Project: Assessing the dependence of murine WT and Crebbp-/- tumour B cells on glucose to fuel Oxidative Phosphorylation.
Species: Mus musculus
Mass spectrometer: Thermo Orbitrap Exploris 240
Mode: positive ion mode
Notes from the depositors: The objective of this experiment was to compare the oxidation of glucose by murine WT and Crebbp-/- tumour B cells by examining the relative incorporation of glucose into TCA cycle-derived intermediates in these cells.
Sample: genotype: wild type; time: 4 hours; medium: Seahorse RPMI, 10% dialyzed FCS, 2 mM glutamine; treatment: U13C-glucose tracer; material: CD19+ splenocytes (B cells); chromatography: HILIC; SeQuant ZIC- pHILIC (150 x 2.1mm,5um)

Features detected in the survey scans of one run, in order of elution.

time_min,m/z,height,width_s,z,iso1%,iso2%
15.20,865.288,9.8e4,8,-,-,-
15.20,528.856,9.5e4,7,-,-,-
15.20,77.206,9.2e4,9,-,-,-
15.20,832.315,8.1e4,8,-,-,-
15.20,603.820,7.8e4,13,-,-,-
15.20,271.188,7.6e4,12,-,-,-
15.20,896.288,7.5e4,12,-,-,-
15.20,874.306,7.0e4,10,-,-,-
15.20,162.111,6.8e4,10,-,-,-
15.20,633.349,6.7e4,8,-,-,-
15.20,864.814,6.5e4,6,-,-,-
15.20,119.070,6.4e4,64,-,-,-
15.20,79.725,6.1e4,8,-,-,-
15.20,751.775,6.0e4,11,-,-,-
15.20,824.768,5.6e4,17,-,-,-
15.20,583.811,4.9e4,7,-,-,-
15.21,358.919,8.5e5,12,-,-,-
15.21,212.033,7.6e5,10,1,5,-
15.21,769.812,6.6e5,11,1,13,-
15.21,442.901,6.1e5,10,-,-,-
15.21,685.830,6.1e5,8,1,15,-
15.21,842.804,5.8e5,12,-,-,-
15.21,760.794,5.2e5,11,1,12,-
15.21,862.813,4.8e5,10,-,-,-
15.21,853.795,4.5e5,17,1,16,-
15.21,782.776,4.0e5,10,-,-,-
15.21,747.831,3.9e5,8,-,-,-
15.21,789.822,3.7e5,9,1,15,-
15.21,720.776,3.3e5,11,-,-,-
15.21,612.839,3.2e5,10,-,-,-
15.21,705.839,3.2e5,12,1,18,-
15.21,665.821,3.0e5,9,-,-,-
15.21,873.804,2.9e5,5,-,-,-
15.21,621.857,2.8e5,5,-,-,-
15.21,749.803,2.6e5,10,-,-,-
15.21,590.857,2.2e5,10,-,-,-
15.21,791.795,2.0e5,12,1,22,-
15.21,844.777,1.8e5,12,-,-,-
15.21,70.317,1.7e5,10,-,-,-
15.21,812.305,1.7e5,8,2,74,-
15.21,764.739,1.6e5,7,-,-,-
15.21,843.306,1.6e5,14,-,-,-
15.21,79.648,1.5e5,9,-,-,-
15.21,686.332,1.4e5,8,2,63,-
15.21,770.314,1.4e5,14,2,62,-
15.21,826.740,1.1e5,12,-,-,-
15.21,88.979,9.7e4,10,-,-,-
15.21,644.341,9.4e4,10,-,-,-
15.21,292.876,9.3e4,8,-,-,-
15.21,497.856,8.5e4,9,-,-,-
15.21,697.323,8.4e4,7,2,66,-
15.21,317.916,7.3e4,7,-,-,-
15.21,82.090,6.4e4,12,-,-,-
15.21,667.793,6.1e4,10,-,-,-
15.21,96.957,6.1e4,19,-,-,-
15.21,664.350,6.0e4,12,-,-,-
15.21,517.865,5.9e4,5,-,-,-
15.21,645.811,5.7e4,10,-,-,-
15.21,126.055,5.6e4,14,-,-,-
15.21,784.735,5.5e4,6,-,-,-
15.21,866.758,5.0e4,18,-,-,-
15.21,375.189,4.9e4,17,-,-,-
15.21,77.644,4.8e4,6,-,-,-
15.21,226.936,4.7e4,10,-,-,-
15.21,466.856,4.4e4,11,-,-,-
15.23,636.793,8.5e5,11,1,9,-
15.23,658.775,4.4e5,10,-,-,-
15.23,398.885,3.6e5,10,-,-,-
15.23,601.848,3.1e5,8,-,-,-
15.23,864.786,2.5e5,17,-,-,-
15.23,707.812,2.2e5,12,-,-,-
15.23,623.829,2.0e5,10,-,-,-
15.23,420.867,2.0e5,11,-,-,-
15.23,539.847,1.9e5,6,-,-,-
15.23,698.768,1.8e5,10,-,-,-
15.23,728.323,1.7e5,6,-,-,-
15.23,759.323,1.7e5,12,2,56,-
15.23,559.856,1.5e5,8,-,-,-
15.23,675.341,1.5e5,7,2,58,-
15.23,717.332,1.4e5,13,1,41,-
15.23,739.314,1.2e5,10,-,-,-
15.23,781.305,1.2e5,7,-,-,-
15.23,706.341,1.0e5,10,-,-,-
15.23,886.768,9.4e4,9,-,-,-
15.23,226.993,8.8e4,13,-,-,-
15.23,687.802,8.8e4,15,-,-,-
15.23,579.866,8.4e4,9,-,-,-
15.23,292.921,8.3e4,8,-,-,-
15.23,316.921,7.6e4,11,-,-,-
15.23,75.201,6.9e4,11,-,-,-
15.23,86.537,6.7e4,10,-,-,-
15.23,144.982,5.6e4,38,-,-,-
15.23,793.768,4.9e4,10,-,-,-
15.23,98.311,4.8e4,13,-,-,-
15.24,234.924,4.3e5,12,-,-,-
15.24,106.972,3.5e5,16,-,-,-
15.24,168.942,2.2e5,7,-,-,-
15.24,833.786,2.1e5,8,-,-,-
15.24,168.951,2.1e5,9,-,-,-
15.24,634.821,1.2e5,11,-,-,-
15.24,742.758,1.0e5,13,-,-,-
15.24,203.085,8.6e4,57,-,-,-
15.24,186.957,7.8e4,11,-,-,-
15.24,550.839,6.8e4,15,-,-,-
15.24,175.133,6.3e4,74,-,-,-
15.24,168.976,4.9e4,12,-,-,-
15.26,122.058,1.1e5,15,-,-,-
15.26,168.953,8.3e4,13,-,-,-
15.26,792.295,6.6e4,7,2,64,-
15.26,817.722,5.7e4,7,-,-,-
15.26,168.916,4.0e4,6,-,-,-
15.27,206.943,5.6e4,20,-,-,-
15.29,140.972,7.8e4,24,-,-,-
15.29,444.851,5.0e4,11,-,-,-
15.30,316.189,6.2e4,30,-,-,-
15.33,126.103,4.1e4,51,-,-,-
15.35,261.121,5.9e4,19,-,-,-
15.37,95.061,7.5e5,42,-,-,-
15.38,90.091,3.8e5,302,-,-,-
15.38,212.088,1.2e5,10,-,-,-
15.40,830.782,4.7e4,5,-,-,-
15.41,850.791,9.2e4,6,-,-,-
15.41,861.781,6.8e4,7,-,-,-
15.41,766.808,6.7e4,6,-,-,-
15.41,808.799,6.5e4,6,-,-,-
15.41,735.808,6.5e4,5,-,-,-
15.41,693.817,6.4e4,6,-,-,-
15.41,777.799,6.1e4,6,-,-,-
15.41,746.799,5.1e4,7,-,-,-
15.41,724.817,4.8e4,6,-,-,-
15.41,892.781,4.7e4,5,-,-,-
15.43,819.790,8.7e4,6,-,-,-
15.43,682.826,4.6e4,7,-,-,-
15.43,788.790,4.4e4,7,-,-,-
15.44,732.804,1.4e5,6,-,-,-
15.44,568.785,9.2e4,7,-,-,-
15.44,838.768,8.5e4,4,-,-,-
15.44,754.786,7.6e4,6,-,-,-
15.44,630.786,6.4e4,6,-,-,-
15.44,785.786,5.4e4,4,-,-,-
15.44,743.795,4.9e4,5,-,-,-
15.46,396.849,2.8e5,7,-,-,-
15.46,462.820,1.9e5,7,-,-,-
15.46,418.857,1.8e5,8,-,-,-
15.46,542.857,1.6e5,7,-,-,-
15.46,440.838,1.5e5,6,-,-,-
15.46,502.839,1.5e5,7,-,-,-
15.46,648.822,1.4e5,7,-,-,-
15.46,564.839,1.3e5,7,-,-,-
15.46,670.804,1.3e5,7,-,-,-
15.46,212.090,1.2e5,8,-,-,-
15.46,586.821,1.2e5,7,-,-,-
15.46,816.787,1.1e5,7,-,-,-
15.46,692.786,1.0e5,6,-,-,-
15.46,608.804,9.7e4,7,-,-,-
15.46,524.821,8.7e4,7,-,-,-
15.46,212.086,7.6e4,8,-,-,-
15.46,502.813,7.5e4,7,-,-,-
15.46,546.804,6.0e4,6,-,-,-
15.46,714.769,6.0e4,8,-,-,-
15.46,774.795,5.8e4,3,-,-,-
15.46,626.840,5.8e4,7,-,-,-
15.46,858.777,4.0e4,5,-,-,-
15.46,652.769,4.0e4,6,-,-,-
15.47,290.884,8.6e5,8,-,-,-
15.47,356.856,4.6e5,7,-,-,-
15.47,334.874,3.0e5,8,-,-,-
15.47,480.857,1.0e5,8,-,-,-
15.47,312.892,9.7e4,9,-,-,-
15.47,748.778,9.3e4,7,-,-,-
15.47,268.902,8.9e4,9,-,-,-
15.47,710.822,8.6e4,6,-,-,-
15.47,832.761,8.3e4,8,-,-,-
15.47,396.875,8.3e4,8,-,-,-
15.47,252.890,7.9e4,9,-,-,-
15.47,224.912,7.3e4,9,-,-,-
15.47,708.760,6.1e4,5,-,-,-
15.47,770.760,5.8e4,5,-,-,-
15.47,584.759,5.3e4,6,-,-,-
15.47,540.795,5.3e4,7,-,-,-
15.47,518.787,5.2e4,5,-,-,-
15.47,292.882,5.1e4,7,-,-,-
15.47,646.759,4.1e4,4,-,-,-
15.49,78.956,7.9e5,5,-,-,-
15.49,184.920,6.8e5,10,-,-,-
15.49,478.794,1.3e5,6,-,-,-
15.49,146.926,9.3e4,14,-,-,-
15.49,664.796,9.0e4,8,-,-,-
15.49,686.778,8.8e4,5,-,-,-
15.49,602.795,7.8e4,6,-,-,-
15.49,624.777,6.3e4,7,-,-,-
15.49,724.733,5.7e4,4,-,-,-
15.49,186.918,5.7e4,10,-,-,-
15.49,642.814,5.3e4,6,-,-,-
15.49,600.733,4.6e4,5,-,-,-
15.49,730.743,4.6e4,5,-,-,-
15.51,306.858,5.4e5,8,-,-,-
15.51,94.930,4.9e5,4,-,-,-
15.51,372.830,3.0e5,7,-,-,-
15.51,350.848,2.4e5,8,-,-,-
